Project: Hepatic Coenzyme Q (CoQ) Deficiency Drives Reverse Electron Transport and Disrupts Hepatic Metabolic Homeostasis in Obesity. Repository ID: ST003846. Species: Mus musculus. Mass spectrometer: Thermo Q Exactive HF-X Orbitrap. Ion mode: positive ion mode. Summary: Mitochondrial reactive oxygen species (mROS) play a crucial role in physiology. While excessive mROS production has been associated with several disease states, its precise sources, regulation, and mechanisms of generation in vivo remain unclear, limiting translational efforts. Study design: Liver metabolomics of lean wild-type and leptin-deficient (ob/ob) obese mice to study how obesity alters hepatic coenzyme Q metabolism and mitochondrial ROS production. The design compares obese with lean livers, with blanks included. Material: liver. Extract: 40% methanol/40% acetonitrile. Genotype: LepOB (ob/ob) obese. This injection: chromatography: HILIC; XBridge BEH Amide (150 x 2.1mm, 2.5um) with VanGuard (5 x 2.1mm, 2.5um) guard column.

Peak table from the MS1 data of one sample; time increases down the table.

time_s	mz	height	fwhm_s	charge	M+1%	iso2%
101	251.186	2.0e4	12	-	-	-
101	206.090	1.5e4	10	-	-	-
103	356.818	5.5e4	16	-	-	-
103	326.844	3.6e4	21	-	-	-
103	345.025	3.0e4	16	-	-	-
103	192.102	2.9e4	13	-	-	-
103	145.979	2.4e4	16	-	-	-
103	187.012	2.1e4	8	-	-	-
103	237.164	2.1e4	16	-	-	-
104	281.952	1.6e4	10	-	-	-
105	195.057	1.4e5	8	1	15	30
105	205.042	4.4e4	17	-	-	-
105	343.027	4.0e4	18	-	-	-
105	403.233	2.6e4	14	-	-	-
105	144.928	2.4e4	10	-	-	-
105	179.044	2.3e4	6	-	-	-
105	420.332	2.3e4	10	-	-	-
105	192.888	2.2e4	10	-	-	-
105	171.138	2.0e4	6	-	-	-
105	236.917	1.6e4	9	-	-	-
105	314.147	1.5e4	6	-	-	-
106	358.368	8.8e4	10	1	32	-
106	301.141	3.7e4	18	-	-	-
106	163.076	3.1e4	20	-	-	-
106	242.054	2.9e4	8	-	-	-
106	187.957	2.3e4	9	-	-	-
106	413.267	2.2e4	10	-	-	-
106	174.128	1.9e4	8	-	-	-
108	124.087	5.4e4	12	-	-	-
108	276.940	4.6e4	9	-	-	-
108	234.918	4.0e4	16	-	-	-
108	215.126	3.1e4	5	-	-	-
109	86.097	3.4e4	22	-	-	-
109	142.123	2.8e4	25	-	-	-
110	755.543	1.1e5	12	-	-	-
110	762.508	1.0e5	7	-	-	-
110	102.034	4.9e4	14	-	-	-
110	748.528	3.8e4	13	-	-	-
112	828.613	1.7e5	5	1	52	-
112	902.577	1.6e5	6	1	73	-
112	808.516	1.6e5	9	-	-	-
112	860.619	1.3e5	5	-	-	-
112	754.540	1.3e5	5	-	-	-
112	876.561	1.2e5	9	1	62	-
112	799.669	1.1e5	7	-	-	-
112	104.108	1.1e5	11	-	-	-
112	802.538	1.1e5	6	1	55	-
112	854.627	1.1e5	5	-	-	-
112	824.617	1.0e5	7	-	-	-
112	476.307	1.0e5	4	-	-	-
112	794.606	1.0e5	8	-	-	-
112	854.570	9.1e4	8	1	57	-
112	862.633	8.9e4	5	-	-	-
112	315.023	5.9e4	4	-	-	-
112	819.574	5.7e4	8	-	-	-
112	818.570	4.9e4	9	-	-	-
112	413.280	3.7e4	4	-	-	-
112	890.586	3.3e4	26	-	-	-
113	177.113	1.6e5	35	-	-	-
113	531.311	1.3e5	4	-	-	-
113	243.243	1.2e5	5	-	-	-
113	864.623	8.7e4	12	-	-	-
113	817.627	7.2e4	16	-	-	-
113	398.762	6.4e4	9	-	-	-
114	844.655	1.8e5	12	1	51	-
114	305.132	8.4e4	7	-	-	-
114	824.557	6.1e4	25	1	40	-
114	811.534	5.8e4	7	-	-	-
114	909.548	4.3e4	10	1	70	-
114	402.113	4.0e4	7	-	-	-
114	200.005	3.2e4	40	-	-	-
115	400.116	1.7e5	8	-	-	-
115	480.279	1.3e5	8	1	24	-
115	621.304	7.6e4	5	-	-	-
115	840.624	6.9e4	13	-	-	-
115	870.672	6.5e4	13	-	-	-
115	365.158	4.5e4	47	-	-	-
115	819.643	4.4e4	15	-	-	-
115	341.048	2.8e4	9	-	-	-
115	99.979	2.6e4	53	-	-	-
117	199.039	1.6e5	137	-	-	-
117	538.282	1.3e5	7	-	-	-
117	498.289	1.1e5	9	1	34	-
117	816.623	1.1e5	12	-	-	-
117	462.268	6.6e4	4	-	-	-
117	554.247	4.6e4	9	-	-	-
117	341.229	3.6e4	20	-	-	-
118	601.336	1.6e5	4	-	-	-
118	846.671	4.0e4	8	1	48	-
118	560.264	3.9e4	11	-	-	-
118	214.954	3.7e4	23	-	-	-
118	262.192	1.9e4	15	-	-	-
119	141.139	2.1e4	40	-	-	-
119	422.196	2.0e4	9	-	-	-
119	199.993	1.7e4	18	-	-	-
119	181.080	1.6e4	39	-	-	-
119	301.188	1.6e4	8	-	-	-
121	184.170	7.1e4	7	-	-	-
121	140.999	2.8e4	49	-	-	-
121	187.957	2.6e4	34	-	-	-
122	280.926	2.3e4	19	-	-	-
122	130.933	1.6e4	12	-	-	-
124	169.059	5.1e4	5	-	-	-
124	426.988	3.6e4	20	-	-	-
124	196.155	2.2e4	12	-	-	-
124	502.975	2.1e4	20	-	-	-
124	147.978	1.9e4	31	-	-	-
124	345.988	1.9e4	14	-	-	-
124	384.978	1.8e4	12	-	-	-
125	296.957	6.8e4	23	-	-	-
125	286.918	3.2e4	14	-	-	-
125	328.233	3.0e4	44	-	-	-
125	278.908	2.2e4	14	-	-	-
125	402.922	1.7e4	16	-	-	-
126	297.202	7.8e4	20	-	-	-
126	253.176	4.6e4	15	-	-	-
126	344.880	1.9e4	14	-	-	-
126	261.905	1.8e4	8	-	-	-
126	298.937	1.7e4	10	-	-	-
128	165.051	1.5e5	140	-	-	-
128	297.992	1.5e5	99	-	-	-
128	177.007	1.1e5	139	-	-	-
128	178.123	9.9e4	37	-	-	-
128	129.103	6.8e4	103	-	-	-
128	96.958	5.5e4	55	-	-	-
128	175.986	5.0e4	47	-	-	-
128	274.976	4.7e4	97	-	-	-
128	288.916	3.6e4	14	-	-	-
128	181.974	2.3e4	17	-	-	-
128	377.849	2.3e4	11	-	-	-
128	170.129	2.1e4	105	-	-	-
128	174.128	2.1e4	10	-	-	-
128	238.916	1.9e4	15	-	-	-
128	137.984	1.7e4	12	-	-	-
129	181.034	1.6e5	10	-	-	-
129	240.181	1.0e5	19	-	-	-
129	162.929	6.8e4	19	-	-	-
129	255.075	2.1e4	21	-	-	-
129	259.908	1.7e4	8	-	-	-
129	267.886	1.7e4	7	-	-	-
130	123.965	1.8e5	19	-	-	-
130	147.984	1.1e5	32	-	-	-
130	302.974	1.1e5	23	-	-	-
130	284.207	8.3e4	44	-	-	-
130	255.981	5.0e4	27	-	-	-
130	378.961	4.3e4	20	-	-	-
130	320.919	3.8e4	16	-	-	-
130	326.936	3.2e4	15	-	-	-
130	368.946	3.0e4	22	-	-	-
130	156.979	2.6e4	35	-	-	-
130	140.032	2.5e4	48	-	-	-
130	386.891	2.5e4	14	-	-	-
130	213.970	2.5e4	20	-	-	-
130	460.964	2.1e4	14	-	-	-
130	198.952	2.0e4	43	-	-	-
130	339.972	1.8e4	15	-	-	-
130	138.993	1.8e4	7	-	-	-
130	145.014	1.8e4	27	-	-	-
130	444.933	1.8e4	12	-	-	-
130	120.982	1.6e4	5	-	-	-
130	375.851	1.5e4	8	-	-	-
132	267.968	5.7e4	11	-	-	-
132	280.203	5.3e4	10	-	-	-
132	241.050	3.4e4	119	-	-	-
132	176.983	2.6e4	23	-	-	-
132	350.897	2.6e4	12	-	-	-
132	172.944	2.2e4	20	-	-	-
132	413.148	1.8e4	8	-	-	-
132	86.097	1.7e4	19	-	-	-
133	202.108	3.0e4	7	-	-	-
133	216.020	2.0e4	5	-	-	-
134	416.112	1.6e5	8	1	19	38
134	154.098	1.2e5	7	-	-	-
134	438.094	2.4e4	8	-	-	-
134	139.972	2.4e4	26	-	-	-
134	432.130	2.0e4	8	-	-	-
134	148.983	2.0e4	10	-	-	-
134	86.061	1.6e4	8	-	-	-
136	180.990	9.9e4	8	-	-	-
136	204.951	4.6e4	9	-	-	-
136	81.046	2.3e4	8	-	-	-
136	99.056	1.8e4	5	-	-	-
136	219.030	1.6e4	5	-	-	-
137	215.212	1.8e5	9	1	13	-
137	137.108	1.4e5	27	-	-	-
137	159.019	1.3e5	5	-	-	-
137	393.210	1.1e5	97	1	21	-
137	321.131	9.1e4	43	1	15	-
137	140.013	8.5e4	7	-	-	-
137	262.993	7.5e4	8	-	-	-
137	534.083	6.3e4	7	-	-	-
137	138.979	5.9e4	8	-	-	-
137	512.101	5.4e4	8	-	-	-
137	181.001	4.9e4	5	-	-	-
137	121.073	4.5e4	5	-	-	-
137	316.997	4.3e4	5	-	-	-
137	512.112	4.1e4	5	-	-	-
137	393.298	4.1e4	61	-	-	-
137	152.949	4.0e4	24	-	-	-
137	218.008	3.9e4	7	-	-	-
137	265.116	3.7e4	21	-	-	-
137	540.099	3.1e4	7	-	-	-
137	220.089	3.1e4	7	-	-	-
137	480.078	2.4e4	5	-	-	-
137	184.170	2.3e4	8	-	-	-
137	492.072	2.2e4	7	-	-	-
137	218.045	2.2e4	5	-	-	-
137	127.013	2.2e4	30	-	-	-
137	345.003	2.0e4	17	-	-	-
137	409.184	1.9e4	38	-	-	-
137	616.085	1.9e4	7	-	-	-
137	75.101	1.8e4	11	-	-	-
137	83.022	1.6e4	5	-	-	-
139	277.105	1.7e5	51	-	-	-
139	218.139	5.7e4	9	-	-	-
139	167.155	4.6e4	75	-	-	-
139	305.943	3.4e4	24	-	-	-
139	323.014	2.6e4	7	-	-	-
139	213.160	2.2e4	79	-	-	-
139	394.876	2.0e4	20	-	-	-
139	278.938	1.9e4	14	-	-	-
139	343.005	1.8e4	21	-	-	-
140	324.846	8.4e4	24	-	-	-
140	303.945	2.8e4	23	-	-	-
140	179.064	2.7e4	34	-	-	-
140	154.947	2.0e4	20	-	-	-
140	217.163	1.9e4	27	-	-	-
141	326.844	3.7e4	24	-	-	-
143	162.009	1.3e5	9	-	-	-
143	267.969	1.1e5	9	-	-	-
143	397.153	1.1e5	5	-	-	-
143	269.967	9.2e4	9	-	-	-
143	286.943	7.2e4	13	-	-	-
143	164.007	6.4e4	9	-	-	-
143	250.942	6.0e4	11	-	-	-
143	252.940	5.5e4	11	-	-	-
143	133.960	5.4e4	41	-	-	-
143	399.150	3.1e4	5	-	-	-
143	271.965	2.5e4	5	-	-	-
143	120.983	2.4e4	6	-	-	-
143	278.956	2.3e4	17	-	-	-
143	294.974	2.1e4	8	-	-	-
143	222.893	2.1e4	21	-	-	-
143	281.953	2.1e4	35	-	-	-
143	171.993	2.1e4	31	-	-	-
143	111.040	2.0e4	32	-	-	-
143	162.993	1.8e4	26	-	-	-
143	402.922	1.7e4	8	-	-	-
143	204.016	1.7e4	45	-	-	-
143	157.134	1.5e4	34	-	-	-
144	138.968	1.6e5	16	-	-	-
144	430.127	1.6e5	13	-	-	-
144	204.940	1.2e5	13	-	-	-
144	237.912	1.2e5	12	1	14	-
144	254.072	1.1e5	36	-	-	-
144	274.942	7.9e4	23	-	-	-
144	420.971	7.7e4	15	-	-	-
144	276.940	7.0e4	20	-	-	-
144	210.899	6.7e4	11	-	-	-
144	256.070	6.1e4	31	-	-	-
144	185.959	5.7e4	49	-	-	-
144	268.894	5.3e4	12	-	-	-
144	96.958	4.8e4	12	-	-	-
144	240.056	4.3e4	28	-	-	-
144	432.124	3.9e4	15	-	-	-
144	452.109	2.5e4	9	-	-	-
144	194.887	2.4e4	27	-	-	-
144	274.911	2.4e4	8	-	-	-
144	242.054	2.4e4	21	-	-	-
144	384.978	1.8e4	12	-	-	-
144	341.229	1.6e4	15	-	-	-
144	444.933	1.5e4	11	-	-	-
144	246.951	1.5e4	5	-	-	-
145	344.985	1.8e5	21	1	10	-
145	131.962	1.1e5	40	-	-	-
145	202.922	1.0e5	31	-	-	-
145	244.933	9.1e4	13	-	-	-
145	260.186	8.1e4	8	-	-	-
145	162.929	6.1e4	12	-	-	-
145	212.898	5.7e4	11	-	-	-
145	179.995	4.5e4	15	-	-	-
145	362.930	4.4e4	12	-	-	-
145	310.904	4.1e4	11	-	-	-
145	145.980	4.1e4	35	-	-	-
145	320.919	4.0e4	9	-	-	-
145	187.999	2.7e4	42	-	-	-
145	181.974	2.1e4	16	-	-	-
145	247.004	2.0e4	40	-	-	-
145	213.971	1.9e4	15	-	-	-
145	502.975	1.8e4	21	-	-	-
145	130.933	1.8e4	9	-	-	-
145	281.090	1.6e4	11	-	-	-
146	233.079	1.4e5	51	1	10	-
146	200.997	1.3e5	51	-	-	-
146	268.999	1.2e5	22	-	-	-
146	288.917	5.7e4	9	-	-	-
146	168.946	4.8e4	12	-	-	-
146	253.176	4.6e4	17	-	-	-
146	286.919	4.1e4	8	-	-	-
146	426.988	3.9e4	15	-	-	-
146	226.988	3.8e4	13	-	-	-
146	280.955	2.8e4	23	-	-	-
146	341.012	2.2e4	11	-	-	-
146	280.926	2.2e4	11	-	-	-
146	377.850	1.9e4	11	-	-	-
146	259.908	1.9e4	5	-	-	-
146	175.002	1.7e4	40	-	-	-
146	375.851	1.7e4	7	-	-	-
146	278.908	1.6e4	8	-	-	-
148	263.985	5.4e4	20	-	-	-
148	221.037	3.5e4	18	-	-	-
148	260.045	2.8e4	8	-	-	-
148	172.944	1.9e4	12	-	-	-
148	195.018	1.8e4	108	-	-	-
148	299.971	1.7e4	24	-	-	-
149	189.053	4.0e4	43	-	-	-
149	140.998	3.0e4	47	-	-	-
149	220.888	2.7e4	9	-	-	-
149	169.043	2.3e4	6	-	-	-
149	193.042	2.0e4	16	-	-	-
150	196.927	3.6e4	12	-	-	-
150	431.131	3.4e4	13	-	-	-
150	188.092	2.7e4	8	-	-	-
150	194.079	2.5e4	26	-	-	-
150	244.043	2.0e4	25	-	-	-
150	278.930	2.0e4	8	-	-	-
150	179.064	1.9e4	15	-	-	-
150	262.899	1.7e4	11	-	-	-
150	180.896	1.6e4	6	-	-	-
150	138.111	1.6e4	37	-	-	-
152	142.035	5.4e4	136	-	-	-
152	176.023	5.0e4	124	-	-	-
152	380.257	2.7e4	6	-	-	-
152	254.058	2.5e4	9	-	-	-
152	156.114	2.5e4	45	-	-	-
152	238.854	2.0e4	9	-	-	-
152	183.033	1.8e4	42	-	-	-
152	240.934	1.7e4	24	-	-	-
153	247.043	1.1e5	12	-	-	-
153	120.081	5.2e4	41	-	-	-
153	335.126	3.6e4	32	-	-	-
153	148.043	3.4e4	6	-	-	-
153	129.053	3.0e4	8	-	-	-
153	154.134	2.2e4	13	-	-	-
153	168.150	1.9e4	21	-	-	-
153	155.950	1.9e4	9	-	-	-
153	216.890	1.8e4	21	-	-	-
153	444.080	1.7e4	5	-	-	-
153	214.033	1.7e4	5	-	-	-
154	269.096	1.5e5	6	-	-	-
154	422.098	5.7e4	8	-	-	-
154	124.087	5.5e4	55	-	-	-
154	191.023	5.0e4	6	-	-	-
154	238.937	4.7e4	27	-	-	-
154	150.113	2.9e4	13	-	-	-
154	177.014	2.8e4	8	-	-	-
154	290.086	2.3e4	5	-	-	-
154	231.084	2.0e4	12	-	-	-
154	320.941	1.7e4	24	-	-	-
154	114.924	1.6e4	9	-	-	-
156	269.102	6.8e4	5	-	-	-
156	214.893	3.0e4	16	-	-	-
156	205.170	2.6e4	47	-	-	-
156	196.155	2.4e4	8	-	-	-
156	319.177	2.1e4	6	-	-	-
156	140.904	1.7e4	17	-	-	-
157	300.127	3.5e4	30	-	-	-
157	198.863	2.9e4	17	-	-	-
157	330.137	2.7e4	24	-	-	-
157	117.114	2.1e4	12	-	-	-
157	165.103	2.0e4	20	-	-	-
157	172.882	1.8e4	9	-	-	-
157	256.821	1.8e4	17	-	-	-
157	253.239	1.8e4	148	-	-	-
158	166.073	1.3e5	5	-	-	-
158	308.763	6.0e4	16	-	-	-
158	156.934	5.3e4	23	-	-	-
158	310.760	3.9e4	9	-	-	-
158	304.212	3.4e4	5	-	-	-
158	366.722	3.1e4	17	-	-	-
158	368.719	2.7e4	15	-	-	-
158	364.725	1.8e4	10	-	-	-
158	426.677	1.8e4	13	-	-	-
158	106.087	1.7e4	106	-	-	-
160	250.804	8.8e4	15	-	-	-
160	152.071	8.2e4	18	-	-	-
160	316.212	6.0e4	13	1	28	-
160	136.048	4.8e4	6	-	-	-
160	222.113	4.3e4	20	-	-	-
160	252.801	4.2e4	17	-	-	-
160	306.766	3.5e4	16	-	-	-
160	577.282	2.9e4	8	1	49	-
160	138.907	2.5e4	20	-	-	-
160	199.958	2.4e4	23	-	-	-
160	196.865	2.3e4	20	-	-	-
160	613.283	2.1e4	6	-	-	-
160	172.097	2.0e4	19	-	-	-
160	210.061	1.8e4	9	-	-	-
161	192.846	1.2e5	13	-	-	-
161	190.848	1.1e5	16	-	-	-
